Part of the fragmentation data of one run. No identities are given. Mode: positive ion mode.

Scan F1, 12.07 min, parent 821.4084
<pre>
131.0761 ... 59
156.1399 ... 92
157.0936 ... 56
158.0924 ... 48
160.1133 ... 51
161.1064 ... 91
162.1139 ... 116
163.1206 ... 58
164.1427 ... 90
262.2545 ... 56
434.8815 ... 51
480.5531 ... 44
491.4301 ... 49
515.8791 ... 46
563.4307 ... 47
685.4340 ... 999
686.4413 ... 598
687.2337 ... 46
687.4382 ... 129
688.4268 ... 114
689.4373 ... 45
760.8159 ... 45
</pre>

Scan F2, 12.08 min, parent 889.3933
<pre>
90.9760 ... 106
158.1124 ... 82
158.9662 ... 277
226.1428 ... 87
226.9515 ... 999
227.0941 ... 85
228.1240 ... 95
229.0509 ... 91
229.1501 ... 125
229.2829 ... 120
230.1426 ... 91
232.1094 ... 110
369.1964 ... 101
379.1678 ... 103
410.4233 ... 91
505.2075 ... 89
552.3434 ... 89
585.4590 ... 95
619.0607 ... 97
684.9607 ... 91
685.4266 ... 108
690.5143 ... 91
</pre>

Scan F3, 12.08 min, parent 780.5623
<pre>
100.1111 ... 195
101.1335 ... 64
107.0685 ... 117
116.1140 ... 70
118.0872 ... 189
118.1226 ... 821
119.0643 ... 65
119.1225 ... 134
120.0588 ... 78
122.0950 ... 999
123.0921 ... 209
124.0829 ... 70
200.9586 ... 65
244.9418 ... 93
447.2755 ... 72
452.2982 ... 81
551.3405 ... 70
663.4574 ... 90
685.4363 ... 422
686.4424 ... 154
764.7132 ... 67
778.6398 ... 69
</pre>

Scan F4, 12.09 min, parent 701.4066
<pre>
159.0041 ... 152
227.0099 ... 388
285.0331 ... 42
295.0125 ... 60
301.2509 ... 44
314.2617 ... 44
321.9301 ... 34
363.0196 ... 163
364.0208 ... 38
431.0249 ... 999
432.0307 ... 88
469.3072 ... 45
499.0303 ... 159
567.0343 ... 173
635.0440 ... 39
636.0400 ... 47
685.6073 ... 48
686.6256 ... 44
697.9685 ... 37
698.7260 ... 34
699.1707 ... 34
699.8471 ... 49
</pre>

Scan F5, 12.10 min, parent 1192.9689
<pre>
159.0057 ... 56
227.0091 ... 114
431.0208 ... 78
449.0305 ... 82
515.0005 ... 61
523.7058 ... 49
524.9639 ... 50
530.5933 ... 65
533.2192 ... 65
533.4997 ... 53
542.0765 ... 50
582.1525 ... 54
685.6141 ... 999
686.1808 ... 49
686.6149 ... 480
687.6193 ... 222
703.0434 ... 49
899.9492 ... 58
1012.0115 ... 56
1061.9423 ... 60
1123.1163 ... 52
1123.9838 ... 62
</pre>

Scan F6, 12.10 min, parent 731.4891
<pre>
184.9346 ... 10
244.0000 ... 11
319.3495 ... 11
363.0278 ... 15
415.0878 ... 12
431.0245 ... 37
433.0328 ... 10
544.7168 ... 11
552.2925 ... 11
599.0010 ... 10
671.9879 ... 11
685.6111 ... 76
686.6165 ... 999
686.8556 ... 11
687.6185 ... 593
688.6186 ... 122
689.6260 ... 29
691.2429 ... 10
704.6377 ... 13
727.6600 ... 15
728.6584 ... 10
</pre>

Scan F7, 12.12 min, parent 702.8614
<pre>
159.0441 ... 266
194.2467 ... 84
227.0670 ... 495
228.0659 ... 79
229.0690 ... 77
363.1111 ... 295
365.1168 ... 70
430.2101 ... 68
431.1337 ... 999
432.1419 ... 195
439.4252 ... 80
495.5186 ... 135
499.1520 ... 234
500.1500 ... 72
502.2582 ... 70
541.0372 ... 77
559.5444 ... 70
567.1832 ... 106
620.8062 ... 79
631.7987 ... 84
699.8721 ... 73
700.0119 ... 82
</pre>

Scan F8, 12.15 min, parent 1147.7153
<pre>
227.0709 ... 104
337.0999 ... 78
422.1101 ... 76
437.3880 ... 112
480.7547 ... 130
481.6649 ... 84
482.2943 ... 84
501.4871 ... 80
591.5563 ... 78
685.7934 ... 90
820.8968 ... 84
993.3278 ... 90
1007.3250 ... 78
1009.5251 ... 90
1012.2672 ... 999
1012.7663 ... 102
1013.2649 ... 570
1014.2725 ... 415
1015.2747 ... 104
1062.9551 ... 84
1144.5332 ... 80
1145.2607 ... 90
</pre>

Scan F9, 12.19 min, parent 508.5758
<pre>
144.1330 ... 33
210.1263 ... 32
240.2886 ... 32
256.2639 ... 96
256.3096 ... 33
257.2664 ... 44
284.2912 ... 32
298.3060 ... 33
343.0260 ... 37
399.1991 ... 42
408.2852 ... 33
415.9823 ... 34
439.3800 ... 37
440.9417 ... 36
464.5300 ... 34
471.8045 ... 35
505.5039 ... 57
506.3446 ... 34
506.4912 ... 43
506.5243 ... 44
506.5552 ... 41
508.5785 ... 999
</pre>

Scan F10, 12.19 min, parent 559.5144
<pre>
158.9657 ... 74
172.1089 ... 91
226.9511 ... 103
249.1494 ... 66
256.2746 ... 71
298.3094 ... 74
352.8983 ... 116
354.9047 ... 81
421.0884 ... 72
503.4912 ... 67
519.0123 ... 71
536.9529 ... 66
545.0496 ... 66
555.6204 ... 71
555.8315 ... 74
556.4722 ... 66
556.5513 ... 86
557.0823 ... 94
557.4468 ... 91
557.4760 ... 116
557.5485 ... 96
559.5117 ... 999
</pre>

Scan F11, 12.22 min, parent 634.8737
<pre>
90.9799 ... 65
158.9626 ... 219
226.9509 ... 999
227.9470 ... 75
263.1602 ... 340
264.1567 ... 96
311.2965 ... 72
313.8138 ... 72
347.2550 ... 98
358.2161 ... 72
362.9267 ... 543
363.9283 ... 111
365.1847 ... 70
430.9153 ... 419
430.9728 ... 88
431.9275 ... 78
494.5816 ... 67
498.8965 ... 152
536.5845 ... 87
570.3936 ... 74
593.9808 ... 82
631.3694 ... 93
</pre>

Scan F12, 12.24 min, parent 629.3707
<pre>
139.0755 ... 89
158.9612 ... 184
218.1248 ... 130
219.1325 ... 64
226.8538 ... 80
226.9464 ... 76
235.1328 ... 78
263.1605 ... 64
266.9387 ... 73
340.3469 ... 68
362.9315 ... 76
364.9364 ... 73
370.2610 ... 70
465.2139 ... 85
474.2943 ... 76
502.4814 ... 68
544.9415 ... 66
561.9566 ... 85
598.4355 ... 89
627.4498 ... 76
627.6382 ... 83
629.3690 ... 999
</pre>

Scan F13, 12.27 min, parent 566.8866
<pre>
158.9823 ... 256
160.9858 ... 102
208.1260 ... 111
226.9795 ... 999
227.9751 ... 113
240.2969 ... 83
282.3501 ... 87
287.2000 ... 90
294.9785 ... 299
329.2202 ... 109
362.9706 ... 696
411.4227 ... 90
423.3289 ... 83
430.9669 ... 367
432.9641 ... 107
447.2719 ... 94
455.3695 ... 94
498.9594 ... 87
502.4289 ... 117
515.8395 ... 102
564.4984 ... 90
564.7153 ... 135
</pre>

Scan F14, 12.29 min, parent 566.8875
<pre>
145.8517 ... 80
157.0132 ... 95
159.0232 ... 519
227.0381 ... 999
257.3007 ... 78
259.1144 ... 84
295.0553 ... 204
296.0619 ... 80
311.3847 ... 82
363.0641 ... 538
364.0653 ... 182
365.0612 ... 109
429.0972 ... 80
431.0804 ... 501
439.3098 ... 89
466.7107 ... 86
502.6920 ... 89
526.5892 ... 73
532.5538 ... 91
533.5236 ... 73
549.7589 ... 73
564.8215 ... 115
</pre>

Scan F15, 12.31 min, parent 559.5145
<pre>
159.0047 ... 157
227.0060 ... 139
279.2627 ... 336
363.0165 ... 96
381.0180 ... 75
426.9870 ... 73
524.9879 ... 86
526.9463 ... 92
556.5165 ... 88
557.2023 ... 84
557.6287 ... 999
557.6912 ... 67
559.5121 ... 163
</pre>

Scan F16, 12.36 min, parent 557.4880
<pre>
151.1669 ... 298
216.9628 ... 179
226.9937 ... 205
279.2401 ... 999
280.2513 ... 582
285.1998 ... 251
294.9939 ... 298
346.3741 ... 245
352.9583 ... 238
353.9576 ... 311
354.9603 ... 384
417.4964 ... 337
472.4062 ... 245
515.1047 ... 251
516.5966 ... 251
539.6268 ... 284
554.6761 ... 304
555.6642 ... 212
</pre>

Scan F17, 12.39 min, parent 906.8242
<pre>
132.0834 ... 111
158.9885 ... 123
200.9857 ... 111
226.9894 ... 999
294.9904 ... 183
362.9858 ... 243
382.2722 ... 97
430.9880 ... 278
498.9907 ... 120
582.3350 ... 102
634.9812 ... 291
635.9673 ... 134
702.9883 ... 259
703.9896 ... 116
704.9645 ... 106
770.9878 ... 266
838.9952 ... 106
852.8972 ... 106
871.6770 ... 104
885.9746 ... 104
890.7089 ... 102
896.9336 ... 102
</pre>

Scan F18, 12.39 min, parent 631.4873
<pre>
158.9914 ... 255
222.1960 ... 71
223.1025 ... 100
226.9908 ... 999
237.1811 ... 88
264.2225 ... 100
308.9443 ... 73
323.9567 ... 75
350.2578 ... 149
362.9905 ... 754
363.3279 ... 84
363.9984 ... 84
370.1995 ... 80
402.0546 ... 94
430.9843 ... 733
431.0691 ... 84
432.0034 ... 96
490.9435 ... 71
498.9866 ... 190
567.0040 ... 78
627.6339 ... 73
628.5987 ... 105
</pre>

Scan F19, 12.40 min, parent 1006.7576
<pre>
199.1809 ... 223
218.1738 ... 218
226.9914 ... 999
257.2895 ... 223
263.8441 ... 205
294.9885 ... 195
313.3268 ... 372
349.3643 ... 214
362.9938 ... 237
430.9894 ... 297
464.4044 ... 265
465.2970 ... 228
495.6500 ... 251
497.2218 ... 205
499.1544 ... 200
634.9742 ... 311
735.6704 ... 985
736.6739 ... 455
755.6332 ... 604
827.8776 ... 200
870.9249 ... 246
871.0018 ... 302
</pre>

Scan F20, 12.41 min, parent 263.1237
<pre>
180.9821 ... 48
217.0374 ... 38
257.7680 ... 55
261.0224 ... 31
261.1324 ... 426
261.1985 ... 56
263.1267 ... 999
</pre>

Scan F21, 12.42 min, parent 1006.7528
<pre>
137.1376 ... 217
158.9630 ... 197
171.1104 ... 221
186.0740 ... 189
226.9519 ... 686
260.2119 ... 253
383.2773 ... 265
421.3051 ... 285
451.8415 ... 201
466.5340 ... 505
467.5383 ... 209
469.5480 ... 233
494.5655 ... 229
522.5906 ... 229
557.4941 ... 205
634.8665 ... 241
702.8627 ... 265
735.5371 ... 999
736.5388 ... 485
755.5082 ... 321
974.8300 ... 205
1004.6557 ... 253
</pre>

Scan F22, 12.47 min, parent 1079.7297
<pre>
226.9503 ... 134
279.1924 ... 102
294.9464 ... 70
311.9278 ... 66
419.1808 ... 107
429.8592 ... 112
430.9427 ... 64
447.9087 ... 67
465.2224 ... 73
495.5741 ... 95
498.9083 ... 72
541.4288 ... 64
542.5408 ... 63
544.5222 ... 67
588.5671 ... 69
692.8310 ... 75
838.8557 ... 66
1011.7484 ... 999
1012.7518 ... 521
1013.7595 ... 292
1014.7653 ... 129
1079.7312 ... 69
</pre>

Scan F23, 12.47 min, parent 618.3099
<pre>
158.9626 ... 64
287.1083 ... 109
299.0227 ... 80
315.0572 ... 894
316.0599 ... 172
317.0547 ... 290
318.0551 ... 85
333.0677 ... 999
334.0707 ... 94
335.0647 ... 168
521.2239 ... 780
522.2307 ... 222
523.2207 ... 465
524.2284 ... 105
562.2582 ... 77
564.2516 ... 95
577.2883 ... 588
578.2888 ... 530
579.2867 ... 435
580.3013 ... 128
614.9649 ... 91
615.5742 ... 80
</pre>

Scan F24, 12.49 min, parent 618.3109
<pre>
301.0193 ... 114
315.0549 ... 999
316.0585 ... 135
317.0564 ... 326
317.0908 ... 106
318.0576 ... 171
333.0682 ... 935
334.0680 ... 149
335.0646 ... 621
356.0760 ... 109
430.9171 ... 99
521.2236 ... 816
522.2267 ... 261
523.2203 ... 315
524.2270 ... 220
562.2491 ... 102
564.2600 ... 100
577.2849 ... 820
578.2853 ... 232
579.2856 ... 395
580.2889 ... 234
581.4655 ... 113
</pre>

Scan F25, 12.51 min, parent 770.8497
<pre>
158.9624 ... 193
169.1836 ... 79
194.9991 ... 76
207.9648 ... 63
226.9495 ... 999
227.9530 ... 151
250.1081 ... 63
263.1251 ... 62
341.2178 ... 66
362.9278 ... 283
363.9309 ... 91
430.9119 ... 551
439.4877 ... 79
498.9006 ... 415
566.8895 ... 401
577.2711 ... 82
634.8758 ... 165
690.9579 ... 62
702.8643 ... 135
706.6154 ... 65
767.5442 ... 126
768.1118 ... 85
</pre>

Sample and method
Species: Cyanobacteria
Mass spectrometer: maXis
Preparation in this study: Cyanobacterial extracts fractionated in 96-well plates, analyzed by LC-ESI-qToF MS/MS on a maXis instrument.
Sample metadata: method: LC-ESI-qToF MS/MS, maXis
Project: Cyanobacteria
Accession: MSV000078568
